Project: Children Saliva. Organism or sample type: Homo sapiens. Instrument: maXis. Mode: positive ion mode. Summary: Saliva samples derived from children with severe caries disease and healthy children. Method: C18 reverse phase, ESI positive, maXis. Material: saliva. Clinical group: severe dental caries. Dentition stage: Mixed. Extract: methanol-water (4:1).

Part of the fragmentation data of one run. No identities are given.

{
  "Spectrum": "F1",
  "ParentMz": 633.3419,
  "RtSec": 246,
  "moz": [207.096,239.128,283.150,315.183,601.323,177.093,269.134,302.162,349.151,253.141,569.284,351.033,468.189,574.293],
  "i": [100,61,52,46,43,33,27,26,25,25,22,21,21,20]
}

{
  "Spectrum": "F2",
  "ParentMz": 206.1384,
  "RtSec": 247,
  "moz": [188.030,179.999,188.109,195.977,163.996],
  "i": [100,86,84,84,47]
}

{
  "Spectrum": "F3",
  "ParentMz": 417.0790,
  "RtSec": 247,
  "moz": [417.076,187.034,208.880,204.050,371.139,375.860,282.896,313.151,217.881,207.104,163.072,361.062,333.076,157.097],
  "i": [100,23,20,19,19,19,17,17,16,16,16,16,15,13]
}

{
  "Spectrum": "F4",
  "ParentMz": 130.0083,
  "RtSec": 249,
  "moz": [130.007,99.014,110.019,88.981,118.960,119.011],
  "i": [100,65,61,42,23,12]
}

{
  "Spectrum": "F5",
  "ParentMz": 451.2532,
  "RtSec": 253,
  "moz": [207.097,359.202,177.088,283.153,369.786,305.143,172.951,334.849,178.086,178.137,194.978,253.016,430.818,137.102],
  "i": [100,80,65,63,18,16,15,14,14,13,13,13,13,13]
}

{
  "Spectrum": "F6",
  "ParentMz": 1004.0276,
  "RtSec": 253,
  "moz": [943.986,945.001,997.107,274.912,858.148,658.956,404.791,479.134,183.977,434.265,332.183,998.255,790.977,483.887],
  "i": [100,63,31,24,21,21,20,19,18,18,18,18,18,17]
}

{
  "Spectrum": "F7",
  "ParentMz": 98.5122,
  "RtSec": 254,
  "moz": [87.003,77.997,90.006,96.008,77.909],
  "i": [100,41,14,14,2]
}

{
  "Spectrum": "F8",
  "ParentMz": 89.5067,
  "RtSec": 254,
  "moz": [87.004,77.998,81.998,89.509,87.504],
  "i": [100,37,20,19,15]
}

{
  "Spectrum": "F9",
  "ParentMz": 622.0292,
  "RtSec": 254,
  "moz": [622.028,539.998,177.089,274.931,558.026,248.929,586.348,359.786,289.943,309.951,476.007,229.929,269.945,283.151],
  "i": [100,11,9,6,6,5,5,5,4,4,4,4,4,4]
}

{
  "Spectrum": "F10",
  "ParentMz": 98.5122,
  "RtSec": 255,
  "moz": [87.005,90.007,92.003,83.996,77.998,78.998,82.997,96.009,87.042],
  "i": [100,28,17,15,14,14,13,12,2]
}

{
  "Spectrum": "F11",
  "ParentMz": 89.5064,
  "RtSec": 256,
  "moz": [87.004,87.128],
  "i": [100,6]
}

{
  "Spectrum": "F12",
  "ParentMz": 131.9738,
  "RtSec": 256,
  "moz": [90.903,95.046,88.012,101.924],
  "i": [100,38,32,30]
}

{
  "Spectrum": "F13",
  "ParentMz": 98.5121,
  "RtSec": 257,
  "moz": [87.004,78.000,82.996,96.009,86.007,81.938,90.947],
  "i": [100,28,25,24,13,12,11]
}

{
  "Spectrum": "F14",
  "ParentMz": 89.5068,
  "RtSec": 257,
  "moz": [87.005,87.503,87.091],
  "i": [100,13,2]
}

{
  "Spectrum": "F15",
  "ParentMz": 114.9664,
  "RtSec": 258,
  "moz": [114.964,93.955,90.945],
  "i": [100,64,32]
}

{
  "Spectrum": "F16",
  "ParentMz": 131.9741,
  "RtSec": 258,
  "moz": [111.020,131.974,100.013,110.020,83.995,118.907,90.901,113.047,113.963],
  "i": [100,75,58,31,24,20,19,17,16]
}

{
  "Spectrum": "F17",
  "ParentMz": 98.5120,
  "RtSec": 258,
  "moz": [87.004,77.995,87.083],
  "i": [100,22,9]
}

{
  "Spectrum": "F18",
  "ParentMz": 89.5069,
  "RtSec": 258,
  "moz": [87.004,77.998,83.497,89.504,87.505,87.058],
  "i": [100,30,11,10,9,8]
}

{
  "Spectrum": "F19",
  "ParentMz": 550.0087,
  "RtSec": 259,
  "moz": [526.992,115.959,527.496,538.490,539.009,518.484,527.994,198.098,133.969,212.122,368.967,528.033,517.979,253.915],
  "i": [100,36,29,18,14,9,8,7,7,7,7,7,7,6]
}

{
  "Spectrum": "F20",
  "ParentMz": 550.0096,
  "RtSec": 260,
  "moz": [526.994,527.495,538.505,115.961,527.991,508.990,550.016,133.967,525.992,185.948,124.079,526.499,431.956,516.503],
  "i": [100,37,21,21,18,16,12,11,10,9,9,8,8,7]
}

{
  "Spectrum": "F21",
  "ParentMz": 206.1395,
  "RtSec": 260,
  "moz": [206.142,188.133,188.019,125.987],
  "i": [100,12,10,9]
}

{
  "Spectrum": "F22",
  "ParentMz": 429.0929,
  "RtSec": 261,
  "moz": [429.096,167.015,172.865,367.077,240.871,255.103,369.292,389.903,286.318,255.144,405.143,371.207,350.047,384.389],
  "i": [100,41,13,10,10,9,9,9,9,9,9,8,8,8]
}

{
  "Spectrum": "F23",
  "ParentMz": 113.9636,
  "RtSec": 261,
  "moz": [113.963,100.946],
  "i": [100,6]
}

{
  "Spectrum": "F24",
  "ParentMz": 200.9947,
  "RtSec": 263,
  "moz": [176.961,177.979,158.954,81.073,131.979,193.118,141.126,130.963,150.064,159.945,160.953,188.954,178.982,159.966],
  "i": [100,52,49,41,41,39,39,35,33,26,26,24,23,20]
}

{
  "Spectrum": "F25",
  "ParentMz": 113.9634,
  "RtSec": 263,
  "moz": [113.964,100.943],
  "i": [100,2]
}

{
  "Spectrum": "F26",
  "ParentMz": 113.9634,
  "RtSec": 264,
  "moz": [113.964,90.949],
  "i": [100,24]
}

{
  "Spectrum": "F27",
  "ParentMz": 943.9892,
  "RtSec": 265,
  "moz": [943.991,842.015,630.274,927.885,483.045,581.636,382.247,556.938,574.041,901.911,194.202,406.782,474.116,661.063],
  "i": [100,23,18,17,17,17,15,14,14,14,13,13,13,13]
}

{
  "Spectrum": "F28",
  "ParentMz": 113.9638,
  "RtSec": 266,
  "moz": [113.964,100.942,94.003],
  "i": [100,22,11]
}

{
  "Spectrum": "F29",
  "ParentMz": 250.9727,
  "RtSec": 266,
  "moz": [115.957,227.952,156.989,133.967,131.974,229.055,165.090,217.195,245.966,250.975,217.037,209.951,249.160,192.968],
  "i": [100,84,44,43,35,34,26,23,20,19,18,17,17,14]
}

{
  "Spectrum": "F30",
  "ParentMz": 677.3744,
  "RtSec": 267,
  "moz": [207.098,283.149,645.341,615.339,163.073,315.179,359.185,583.308,301.166,225.115,141.032,299.146,629.329,614.317],
  "i": [100,66,47,41,35,32,19,19,18,18,18,17,17,15]
}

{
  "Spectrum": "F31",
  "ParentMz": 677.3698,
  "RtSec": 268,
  "moz": [177.088,283.157,359.210,225.113,645.334,345.189,163.074,615.330,253.140,421.914,581.820,301.168,645.410,614.343],
  "i": [100,57,40,35,34,33,27,27,26,26,26,23,23,22]
}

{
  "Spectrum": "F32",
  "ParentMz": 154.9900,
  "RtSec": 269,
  "moz": [113.969,113.925,131.978,121.957,108.968,154.989],
  "i": [100,33,31,27,26,13]
}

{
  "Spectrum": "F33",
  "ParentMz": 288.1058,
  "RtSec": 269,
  "moz": [288.106,268.099,286.114,184.041,153.126,275.903,141.082,190.877,251.202,136.086,194.023,239.122,184.106,181.191],
  "i": [100,19,14,12,12,11,11,10,10,10,10,9,9,9]
}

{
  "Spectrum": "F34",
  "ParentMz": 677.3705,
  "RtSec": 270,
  "moz": [207.097,645.343,253.138,615.338,315.176,301.157,177.087,621.635,283.142,649.824,629.351,580.279,208.097,359.203],
  "i": [100,68,48,46,39,37,34,33,30,30,29,28,27,27]
}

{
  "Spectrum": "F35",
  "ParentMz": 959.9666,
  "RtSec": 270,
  "moz": [959.975,946.448,622.129,665.817,739.404,833.076,337.190,940.856,918.198,901.090,617.588,879.491,906.584,262.030],
  "i": [100,44,36,36,34,32,30,28,28,27,27,26,26,24]
}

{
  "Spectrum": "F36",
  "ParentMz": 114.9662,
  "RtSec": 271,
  "moz": [114.963,90.951],
  "i": [100,56]
}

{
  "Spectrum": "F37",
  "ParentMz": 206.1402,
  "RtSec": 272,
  "moz": [188.132,170.115,110.973,182.086,184.973,183.945,189.166,189.192],
  "i": [100,77,56,49,40,30,28,7]
}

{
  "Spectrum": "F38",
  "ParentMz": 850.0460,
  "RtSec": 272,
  "moz": [807.999,850.047,809.022,506.059,267.021,615.577,468.853,570.815,336.789,680.926,548.972,675.991,781.436,442.944],
  "i": [100,36,20,14,12,11,11,10,10,10,9,9,9,9]
}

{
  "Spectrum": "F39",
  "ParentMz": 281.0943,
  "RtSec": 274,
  "moz": [258.079,240.067,281.095,259.084,257.084,265.253,256.968,131.975,156.137,167.012,235.064,115.077,165.129,240.146],
  "i": [100,19,18,13,9,8,7,7,5,5,5,5,5,5]
}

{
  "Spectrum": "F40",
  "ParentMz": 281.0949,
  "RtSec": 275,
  "moz": [258.078,240.071,241.069,237.220,281.096,97.965,259.078,175.110,113.966,144.993,155.052,275.100,197.023,211.896],
  "i": [100,42,21,15,14,13,12,10,9,9,9,9,8,7]
}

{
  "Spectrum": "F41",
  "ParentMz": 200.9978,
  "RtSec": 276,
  "moz": [159.973,160.962,177.970,158.966,178.009,176.962,128.952,127.114,112.953,116.978,115.996,96.936,131.973,85.061],
  "i": [100,63,53,52,48,47,47,41,39,34,32,31,29,29]
}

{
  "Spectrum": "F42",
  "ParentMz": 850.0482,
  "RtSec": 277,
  "moz": [807.998,850.053,809.017,706.311,521.643,675.990,354.177,594.978,730.627,808.914,387.150,823.504,415.167,801.376],
  "i": [100,66,26,15,12,11,11,11,10,10,10,10,9,9]
}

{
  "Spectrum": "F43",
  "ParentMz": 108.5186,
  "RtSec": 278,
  "moz": [87.006,90.938,97.946,82.995],
  "i": [100,69,68,66]
}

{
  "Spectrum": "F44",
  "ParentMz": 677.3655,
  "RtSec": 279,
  "moz": [207.099,283.152,642.457,177.086,315.177,336.074,132.076,347.233,444.975,313.161,634.954,349.780,225.104,245.227],
  "i": [100,70,41,40,30,26,26,26,26,26,20,20,19,18]
}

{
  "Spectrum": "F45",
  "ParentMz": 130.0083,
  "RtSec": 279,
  "moz": [130.008,110.021,111.967,113.964,99.012,102.010,113.999,102.039,110.081,83.082],
  "i": [100,27,23,22,19,19,14,11,6,2]
}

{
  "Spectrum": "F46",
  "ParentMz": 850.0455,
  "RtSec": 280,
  "moz": [808.002,850.050,290.796,431.945,657.334,834.187,757.221,227.988,335.172,416.794,844.382,436.209,228.120,596.383],
  "i": [100,52,14,14,13,12,12,12,11,11,11,11,11,10]
}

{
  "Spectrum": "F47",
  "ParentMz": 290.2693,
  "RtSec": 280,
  "moz": [290.273,115.958,242.249,267.861,225.961,245.967,121.011,238.868,172.860,221.944,122.080,113.962,288.284,209.944],
  "i": [100,81,42,40,37,34,33,32,32,30,29,26,26,25]
}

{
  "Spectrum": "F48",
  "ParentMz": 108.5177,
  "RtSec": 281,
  "moz": [87.006,99.948,98.934,78.001,96.008,98.889,90.948,97.953,98.034],
  "i": [100,45,37,32,22,19,19,16,6]
}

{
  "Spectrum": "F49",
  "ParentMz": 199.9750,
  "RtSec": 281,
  "moz": [159.968,158.003,154.992,177.985,141.936,129.066,176.007,141.966,114.957,181.010,163.150,181.988,126.087,139.120],
  "i": [100,57,39,36,35,32,29,27,24,24,24,22,22,22]
}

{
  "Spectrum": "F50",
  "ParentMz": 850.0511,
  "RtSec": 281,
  "moz": [807.998,850.056,809.019,675.978,627.986,750.964,527.862,768.805,319.934,755.069,737.308,587.196,810.022,557.948],
  "i": [100,33,18,15,14,11,11,10,9,9,9,8,8,8]
}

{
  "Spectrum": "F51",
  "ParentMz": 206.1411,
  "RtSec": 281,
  "moz": [206.141,181.983,76.075,125.134,124.080,143.993,105.033,167.798],
  "i": [100,18,17,14,11,10,9,6]
}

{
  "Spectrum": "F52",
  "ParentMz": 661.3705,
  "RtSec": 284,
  "moz": [629.347,239.124,207.100,283.150,163.070,597.310,177.087,315.182,598.324,359.207,631.356,284.153,425.008,630.349],
  "i": [100,89,74,62,59,53,39,36,35,31,30,20,15,14]
}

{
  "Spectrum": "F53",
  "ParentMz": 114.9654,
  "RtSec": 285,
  "moz": [114.966,97.966,90.948,100.942],
  "i": [100,75,65,32]
}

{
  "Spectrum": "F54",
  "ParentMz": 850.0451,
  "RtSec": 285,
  "moz": [807.987,808.996,103.100,675.966,765.286,288.982,809.089,788.118,766.607,810.113,361.953,770.451,635.968,259.020],
  "i": [100,80,39,38,36,34,33,31,29,29,28,28,27,26]
}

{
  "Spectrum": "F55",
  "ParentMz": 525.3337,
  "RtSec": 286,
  "moz": [525.331,366.241,179.127,455.320,189.116,305.252,291.169,397.971,175.000,328.181,144.965,194.936,203.204,293.863],
  "i": [100,25,9,9,8,8,7,7,7,7,7,6,6,6]
}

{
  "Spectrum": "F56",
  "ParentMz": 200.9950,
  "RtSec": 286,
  "moz": [159.967,115.975,177.978,179.000,159.008,158.959,141.981,170.917,116.978,125.091,176.970,158.942,158.979,114.960],
  "i": [100,58,37,36,35,34,33,30,30,29,29,28,28,23]
}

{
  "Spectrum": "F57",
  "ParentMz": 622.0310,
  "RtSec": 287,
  "moz": [622.030,540.002,290.917,115.961,477.997,331.953,558.022,269.933,393.971,455.988,227.921,413.976,232.985,553.053],
  "i": [100,11,6,5,5,5,5,5,5,4,4,3,3,3]
}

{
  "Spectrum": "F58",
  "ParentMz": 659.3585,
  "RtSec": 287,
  "moz": [177.086,283.150,597.325,284.153,540.121,659.355,345.194,629.366,294.848,397.340,359.201,269.115,544.814,398.937],
  "i": [100,59,38,37,34,32,31,29,29,29,26,25,24,23]
}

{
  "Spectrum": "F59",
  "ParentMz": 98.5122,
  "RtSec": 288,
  "moz": [87.003,96.007,97.006,90.010,82.995,90.949,77.999],
  "i": [100,82,23,22,16,15,15]
}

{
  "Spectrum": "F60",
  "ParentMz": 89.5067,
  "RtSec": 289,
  "moz": [87.005,77.998,82.997,87.122],
  "i": [100,78,27,4]
}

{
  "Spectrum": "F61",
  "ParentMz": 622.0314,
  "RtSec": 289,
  "moz": [622.027,540.009,245.937,558.016,351.965,227.927,248.917,477.989,225.932,289.943,331.958,333.948,115.959,269.937],
  "i": [100,13,6,5,5,5,4,4,4,4,4,4,4,3]
}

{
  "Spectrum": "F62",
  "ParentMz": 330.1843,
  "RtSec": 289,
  "moz": [264.877,238.111,177.087,226.916,282.881,246.863,226.894,218.868,223.112,305.894,272.901,311.225,122.021,257.187],
  "i": [100,84,56,53,46,44,41,37,36,30,29,29,28,28]
}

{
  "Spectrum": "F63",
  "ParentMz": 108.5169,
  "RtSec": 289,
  "moz": [99.953,87.003,90.947,88.965],
  "i": [100,96,35,31]
}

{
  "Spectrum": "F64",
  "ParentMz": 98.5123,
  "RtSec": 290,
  "moz": [98.512,87.005,90.009,89.507,88.014],
  "i": [100,36,16,13,12]
}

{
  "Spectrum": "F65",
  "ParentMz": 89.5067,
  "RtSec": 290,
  "moz": [87.004,89.507,82.015],
  "i": [100,38,20]
}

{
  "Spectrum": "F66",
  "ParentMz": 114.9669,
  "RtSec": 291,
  "moz": [106.966,100.944,90.938],
  "i": [100,91,69]
}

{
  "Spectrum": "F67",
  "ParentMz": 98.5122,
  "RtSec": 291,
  "moz": [87.004,77.997,90.944,82.995,90.005,88.952,81.936,96.998,91.111,86.004],
  "i": [100,28,16,14,12,10,8,3,2,2]
}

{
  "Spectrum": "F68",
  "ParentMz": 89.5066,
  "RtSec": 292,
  "moz": [87.005,77.998,86.983,85.947,88.003,79.885],
  "i": [100,35,21,21,19,8]
}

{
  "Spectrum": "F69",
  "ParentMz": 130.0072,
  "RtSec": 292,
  "moz": [130.006,87.021],
  "i": [100,15]
}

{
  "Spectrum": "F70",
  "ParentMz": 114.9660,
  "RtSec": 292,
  "moz": [90.948],
  "i": [100]
}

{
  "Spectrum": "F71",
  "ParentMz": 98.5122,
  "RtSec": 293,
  "moz": [87.003,97.010,78.000,90.949,90.005,82.995,87.055,85.060],
  "i": [100,52,51,42,31,9,8,6]
}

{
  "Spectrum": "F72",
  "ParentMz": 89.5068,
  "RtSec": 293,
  "moz": [87.004,77.997,89.507,82.995,78.501,87.507],
  "i": [100,45,22,21,19,10]
}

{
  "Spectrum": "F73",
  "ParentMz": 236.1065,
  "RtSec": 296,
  "moz": [225.099,236.106,224.103,217.112,176.130,200.125,205.018,216.965,143.997,216.019,123.041,215.098,230.000,179.988],
  "i": [100,20,16,15,13,12,12,10,10,10,10,10,10,9]
}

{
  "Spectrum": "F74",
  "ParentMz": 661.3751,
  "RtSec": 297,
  "moz": [315.178,283.151,207.099,177.088,316.181,284.154,239.124,208.103,253.140,301.167,178.088,629.338,317.183,163.072],
  "i": [100,95,66,36,15,12,6,6,6,4,3,3,2,1]
}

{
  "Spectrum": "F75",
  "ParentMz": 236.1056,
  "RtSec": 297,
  "moz": [236.105,97.990,180.089,173.979,211.940,121.101,190.912,216.090,193.919,230.993,191.783,218.917,229.994],
  "i": [100,54,45,42,40,40,36,32,29,29,21,19,17]
}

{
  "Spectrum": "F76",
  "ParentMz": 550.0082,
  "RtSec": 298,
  "moz": [526.994,115.959,538.492,527.494,527.990,537.001,312.906,340.922,380.056,290.921,538.995,124.015,227.927,115.978],
  "i": [100,32,30,26,13,12,8,8,8,7,7,7,7,6]
}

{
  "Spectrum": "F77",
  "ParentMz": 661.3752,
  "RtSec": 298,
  "moz": [315.177,283.151,207.099,177.088,316.180,284.153,178.090,239.128,629.356,163.070,253.143,208.103,317.180,480.216],
  "i": [100,65,53,37,14,9,8,4,4,3,3,2,2,2]
}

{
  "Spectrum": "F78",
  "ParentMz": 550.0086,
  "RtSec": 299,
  "moz": [526.990,115.959,538.499,527.487,527.993,539.010,550.009,537.497,320.992,249.032,545.948,321.930,451.975,516.988],
  "i": [100,42,38,26,17,15,13,8,7,7,6,6,6,6]
}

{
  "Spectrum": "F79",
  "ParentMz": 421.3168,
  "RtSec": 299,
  "moz": [376.259,421.314,302.193,377.259,375.231,394.263,292.208,251.889,367.240,381.227,375.734,345.312,287.052,179.015],
  "i": [100,84,19,17,16,15,12,12,11,11,10,10,10,8]
}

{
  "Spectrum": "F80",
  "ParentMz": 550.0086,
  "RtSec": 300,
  "moz": [526.992,538.497,527.493,115.961,527.994,526.000,225.992,517.977,506.100,539.502,164.956,422.066,411.962,508.994],
  "i": [100,64,43,38,22,20,20,16,14,12,12,12,11,11]
}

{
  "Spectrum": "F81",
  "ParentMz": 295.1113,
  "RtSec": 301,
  "moz": [272.095,254.083,249.084,295.109,273.098,270.102,165.034,155.144,210.951,278.029,97.991,231.075,174.992,251.085],
  "i": [100,27,21,13,13,12,10,9,8,8,8,8,7,7]
}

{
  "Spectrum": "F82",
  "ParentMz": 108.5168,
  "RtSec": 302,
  "moz": [85.946,87.008,98.976,99.063],
  "i": [100,79,58,17]
}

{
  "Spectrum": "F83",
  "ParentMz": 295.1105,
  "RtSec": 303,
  "moz": [272.094,295.110,254.081,273.106,213.055,293.173,249.078,250.087,252.972,236.973,189.022,139.016,279.227,271.104],
  "i": [100,28,17,14,12,11,11,9,9,8,7,7,7,7]
}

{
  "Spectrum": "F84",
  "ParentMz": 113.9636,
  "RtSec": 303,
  "moz": [113.963,108.958],
  "i": [100,1]
}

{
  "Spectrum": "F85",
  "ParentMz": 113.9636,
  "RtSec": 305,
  "moz": [113.963,90.939],
  "i": [100,3]
}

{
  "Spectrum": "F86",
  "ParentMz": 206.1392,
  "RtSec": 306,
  "moz": [206.137,163.968,143.998,76.075,183.001,189.126,170.117,178.999],
  "i": [100,27,27,27,26,23,23,13]
}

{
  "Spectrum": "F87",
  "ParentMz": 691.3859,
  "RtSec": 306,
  "moz": [283.150,207.099,345.188,177.085,208.104,253.137,659.364,315.177,284.155,346.195,316.184,237.110,361.779,313.161],
  "i": [100,66,50,25,20,18,16,13,11,10,7,6,6,6]
}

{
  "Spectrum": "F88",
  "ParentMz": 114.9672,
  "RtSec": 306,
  "moz": [105.921,98.056],
  "i": [100,58]
}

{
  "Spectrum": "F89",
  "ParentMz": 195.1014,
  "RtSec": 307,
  "moz": [167.069,195.104,113.944,95.051,136.047,152.935,147.959,179.094,172.968],
  "i": [100,100,39,38,31,30,26,15,11]
}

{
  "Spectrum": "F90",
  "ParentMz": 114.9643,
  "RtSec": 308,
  "moz": [114.962,90.947,105.935],
  "i": [100,58,49]
}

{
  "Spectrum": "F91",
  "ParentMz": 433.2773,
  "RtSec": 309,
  "moz": [119.085,415.214,135.078,416.217,283.152,281.136,120.091,207.097,329.188,129.057,147.067,390.279,177.088,402.258],
  "i": [100,71,24,20,19,15,10,9,8,8,7,6,5,5]
}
